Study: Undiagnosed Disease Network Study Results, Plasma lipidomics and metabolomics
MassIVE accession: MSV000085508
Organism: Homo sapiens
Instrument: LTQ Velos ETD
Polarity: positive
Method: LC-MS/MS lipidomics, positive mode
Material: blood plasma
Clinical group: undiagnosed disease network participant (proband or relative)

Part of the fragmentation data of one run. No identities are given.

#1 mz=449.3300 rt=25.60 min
141.1534: 100
142.1407: 84
290.2646: 81
291.2226: 78
431.3419: 47
289.1675: 39
308.2406: 38
393.0528: 31
85.1041: 28
100.1129: 28
309.2059: 23
293.0397: 21
392.1257: 18
389.0921: 17
143.1619: 15
433.1832: 14
349.1801: 13
307.1013: 10
391.0841: 9
365.4509: 8
394.1000: 8
432.3514: 7
389.9241: 7
337.1997: 7
408.1042: 7
277.2326: 6
150.9491: 6
367.2513: 5

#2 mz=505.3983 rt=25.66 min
487.3014: 100
496.9359: 93
488.2599: 61
253.0880: 43
445.2648: 43
446.9832: 36
469.4359: 22
281.2221: 17
423.1409: 13
461.5047: 13
329.3286: 11
387.2386: 10
293.0680: 10
375.3802: 9
467.4486: 9
377.2932: 9
495.8215: 8
250.1948: 8
391.2687: 8
283.1895: 8
464.2957: 8
389.0502: 8
449.1877: 7
399.9836: 7
429.1286: 7
431.4107: 7
477.5411: 7
473.5782: 7

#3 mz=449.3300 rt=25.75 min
289.0469: 100
149.0228: 70
307.0576: 38
293.0043: 32
150.0270: 28
231.9795: 26
288.0440: 26
250.9950: 26
232.9831: 23
169.9641: 21
382.3948: 19
398.0857: 16
395.3644: 16
130.9147: 15
262.0311: 15

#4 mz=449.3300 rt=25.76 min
291.2212: 100
290.1869: 90
141.1333: 89
142.1363: 79
431.4146: 50
309.2509: 43
393.1803: 32
432.3487: 30
293.0279: 27
389.1802: 26
391.0219: 24
392.0355: 21
308.2032: 20
289.1582: 13
413.9412: 13
292.1120: 11
403.1421: 10
412.7532: 9
361.3369: 9
306.8248: 8
150.1797: 7
389.9896: 7
329.0577: 6
318.1142: 6
421.1863: 6
433.2556: 6
405.3884: 6
349.1646: 6

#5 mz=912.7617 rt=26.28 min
601.5380: 100
895.7233: 64
613.4643: 5
877.7766: 4
599.5678: 3
615.5292: 2
277.2031: 2

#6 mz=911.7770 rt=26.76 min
851.6949: 100

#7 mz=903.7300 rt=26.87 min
622.5526: 100
624.5038: 57
621.5966: 50
620.6411: 48
623.5079: 39
619.6552: 21
625.5125: 8
600.5833: 7
602.6284: 4
599.5830: 4
598.6134: 3
601.6741: 3
648.5778: 2
597.6462: 2

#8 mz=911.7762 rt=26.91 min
892.6584: 100
880.6227: 92
285.8110: 64

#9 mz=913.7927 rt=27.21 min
659.7581: 100
130.9824: 96
210.2039: 91
570.8491: 87
641.8849: 86
105.0654: 82
174.9060: 77
689.4502: 77

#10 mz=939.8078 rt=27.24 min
939.8169: 100
879.8331: 61
921.2935: 17
922.8815: 16
878.8800: 13
881.7650: 13
922.0139: 11
656.5555: 9
601.5773: 8
880.8616: 8
599.5826: 7
603.5464: 7
602.6060: 6
657.6246: 6
650.5791: 6
659.5804: 5
937.4426: 4
653.5006: 4
613.6237: 4
658.4612: 4
375.4251: 3
755.6951: 3
590.7324: 3
654.5460: 3
575.6705: 3
553.5269: 3
846.0386: 3
417.5116: 3

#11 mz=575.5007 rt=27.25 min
575.4932: 100
319.2451: 62
263.2253: 41
239.1997: 26
313.2735: 23
245.2549: 16
501.4531: 15
237.1956: 10
135.0583: 9
149.1185: 9
163.1152: 9
339.3094: 9
175.1507: 8
265.1805: 7
137.0878: 6
161.1262: 6
301.2211: 6
519.5679: 5
189.1633: 5
177.0495: 5
147.1613: 4
121.0714: 4
221.2754: 4
123.0880: 4
151.1492: 4
133.1476: 4
483.4130: 3
311.2912: 3

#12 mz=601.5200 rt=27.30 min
601.5279: 100
319.2524: 63
263.2350: 41
265.2468: 40
339.2644: 25
527.4786: 25
545.5638: 22
245.2244: 17
320.2646: 16
337.3038: 15
544.5151: 12
321.2776: 11
163.1619: 11
149.1416: 10
318.2657: 10
526.4979: 9
247.2404: 9
135.0859: 9
175.1573: 9
509.4979: 8
264.2557: 7
317.2682: 7
583.4799: 7
161.1362: 6
301.3134: 6
582.5436: 6
338.2683: 6
147.0955: 5

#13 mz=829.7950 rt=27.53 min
570.5463: 100
523.4695: 49
225.2199: 15
465.0432: 7
95.0851: 7
341.1753: 7
272.2912: 7
603.5443: 6
563.4932: 6
98.8925: 6
585.6290: 6
255.9444: 6
367.3565: 5
197.8839: 5
462.7838: 5

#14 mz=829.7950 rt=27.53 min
570.7430: 100
571.4934: 81
523.6933: 56
524.5668: 30
812.8307: 7
813.8366: 5
525.5729: 2

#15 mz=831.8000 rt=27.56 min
572.5524: 100
571.5493: 80
525.4775: 38
524.4747: 37
570.5468: 21
523.4704: 12
225.2207: 7
226.2242: 6
95.0850: 5
272.2961: 5
273.2991: 5
109.1006: 3
123.1164: 2
300.2606: 2
135.1163: 2
274.3018: 1
299.2570: 1
121.1010: 1
255.2883: 1
97.1010: 1

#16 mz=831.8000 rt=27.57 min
572.5164: 100
571.5907: 89
524.4598: 35
525.4335: 33
570.6442: 26
523.4835: 12
814.7684: 11
575.4989: 2
603.5605: 2
549.4509: 2
813.8504: 2
569.6942: 1

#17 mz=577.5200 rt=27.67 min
265.2802: 100
239.2568: 51
313.2904: 32
320.3016: 28
247.2414: 23
321.2813: 21
319.2578: 20
264.3076: 17
263.2652: 16
135.1378: 14
503.5643: 13
314.3003: 10
163.1511: 10
149.1461: 10
502.5133: 9
137.1311: 9
151.1765: 8
165.1659: 8
240.2607: 7
123.1141: 7
245.1878: 6
221.2478: 6
237.2134: 5
177.1673: 4
521.5349: 4
191.1954: 4
520.6204: 3
339.3976: 3

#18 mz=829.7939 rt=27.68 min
570.5462: 100
523.4706: 46
225.2208: 11
272.2958: 7
95.0851: 6
109.1007: 4
123.1163: 3
254.2850: 3
299.2578: 2
135.1164: 2
97.1007: 2
121.1011: 2
111.1166: 2
137.1322: 2
524.4744: 1
149.1318: 1
207.2104: 1
125.1323: 1

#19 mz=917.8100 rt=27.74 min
647.5236: 100
613.5227: 98
899.8022: 54
635.4859: 43
661.5003: 26
637.5421: 22
900.7685: 22
310.3079: 20
614.5932: 20
309.2545: 16
648.6447: 16
591.6555: 14
636.5349: 14
599.6266: 12
882.6027: 11
633.6512: 11
611.5345: 10
625.4956: 10
327.2056: 9
857.7310: 9
634.7152: 9
339.1225: 8
679.5770: 8
575.5124: 8
632.9296: 7
353.2418: 7
617.6937: 7
585.4933: 7

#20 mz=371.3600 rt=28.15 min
244.2342: 100
258.2396: 60
260.2399: 59
288.3048: 57
274.2711: 46
216.1827: 43
204.2047: 42
243.2047: 41
234.2502: 39
259.2444: 39
161.1521: 37
190.1949: 34
176.1516: 33
230.2133: 33
162.1384: 32
135.1430: 32
148.1288: 32
147.1293: 30
245.2121: 30
149.1588: 27
203.1948: 26
215.1440: 26
248.2672: 25
175.1591: 25
257.2603: 24
189.1532: 23
136.1684: 22
233.2311: 22

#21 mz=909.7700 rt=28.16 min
626.6285: 100
625.7413: 49
624.7906: 38
628.5732: 28
627.5668: 24
623.8087: 18
604.7072: 8
652.6536: 6
603.7882: 6
629.5657: 4
602.6675: 3
606.6595: 3
605.7036: 2
600.6363: 2
651.6450: 2
598.5858: 2
601.6620: 2
599.6233: 1
597.6601: 1
653.6539: 1

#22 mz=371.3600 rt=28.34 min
244.2063: 100
258.2345: 67
260.2356: 65
288.2621: 62
243.2464: 53
274.2812: 53
216.2048: 43
161.1942: 38
234.2275: 36
204.1977: 34
135.1560: 34
230.1936: 33
259.2577: 32
162.1711: 32
147.1471: 31
149.1839: 29
189.1916: 29
203.2227: 28
175.1818: 28
257.2451: 27
215.2023: 26
314.3096: 26
220.2265: 26
176.2206: 25
248.2675: 25
148.1454: 23
233.2437: 22
229.2235: 21

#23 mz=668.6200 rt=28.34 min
370.3342: 100
371.3498: 76
369.3288: 45
650.7228: 10
651.5833: 10
311.3823: 5
610.4634: 2
243.2168: 2
244.1781: 2
632.5910: 1
314.2943: 1
281.1743: 1
640.8062: 1
274.2539: 1
175.0819: 1

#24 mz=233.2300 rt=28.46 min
177.1548: 100
163.1338: 81
149.1257: 80
121.1136: 37
123.1141: 32
95.0971: 31
135.0920: 29
109.1494: 25
151.1912: 19
137.0726: 19
81.0798: 16
205.2106: 7
93.1096: 6
191.2024: 5
173.1173: 5
111.1228: 3
69.0632: 2
189.1194: 1

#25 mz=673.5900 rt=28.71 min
673.5994: 100
303.2376: 57
304.1978: 35
305.1813: 6
655.4987: 2
370.4189: 2
656.6365: 1
613.4833: 1
615.5104: 1

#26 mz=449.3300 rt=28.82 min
141.1161: 100
290.1358: 73
291.0911: 70
142.1697: 60
393.0938: 37
289.2946: 31
431.2289: 26
391.1387: 18
309.2500: 17
307.6716: 15
292.2715: 12
407.8038: 10
143.1877: 9
308.3352: 9
394.0819: 9
148.9959: 9
293.0529: 9
389.9833: 7
389.1536: 7
432.4209: 7
344.0607: 6
318.0876: 6
345.7023: 5
319.1555: 5
150.0474: 5
151.0739: 4
295.2054: 3
364.0392: 3

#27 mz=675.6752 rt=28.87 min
306.2480: 100
305.2444: 81
307.2503: 28
370.3541: 25
369.3465: 18
161.1324: 16
371.3539: 15
148.1166: 14
296.9749: 13
116.9697: 12
312.3723: 11
447.1377: 10
445.0511: 10
98.1109: 9

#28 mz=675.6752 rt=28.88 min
306.2686: 100
305.3298: 67
369.3590: 55
307.2586: 35
658.7573: 7
370.4032: 5
657.5997: 4
524.3011: 2
371.4442: 2
244.8894: 2
587.4709: 1
615.7242: 1
423.2131: 1
582.5803: 1
463.4388: 1
383.2517: 1

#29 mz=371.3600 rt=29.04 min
244.2141: 100
258.2414: 67
260.2238: 62
288.2730: 50
274.3177: 44
162.2026: 43
234.2453: 41
243.2308: 41
204.1756: 40
161.1351: 38
259.2451: 37
230.1889: 35
245.2220: 34
147.1041: 33
190.1602: 32
135.1260: 32
216.1614: 31
148.1125: 29
176.1330: 29
203.1681: 28
149.1491: 27
136.1183: 27
205.1866: 26
163.1259: 26
189.1573: 25
220.1781: 25
175.1173: 24
248.2544: 24

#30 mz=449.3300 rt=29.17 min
289.0455: 100
307.0564: 79
149.0231: 42
232.9833: 41
231.9813: 40
288.0428: 35
249.9932: 33
318.9842: 30
250.9933: 30
293.0046: 29
150.0267: 25
306.0574: 25
169.9670: 17
412.0126: 14
336.9961: 14
290.0438: 13
96.9373: 11
353.8644: 10
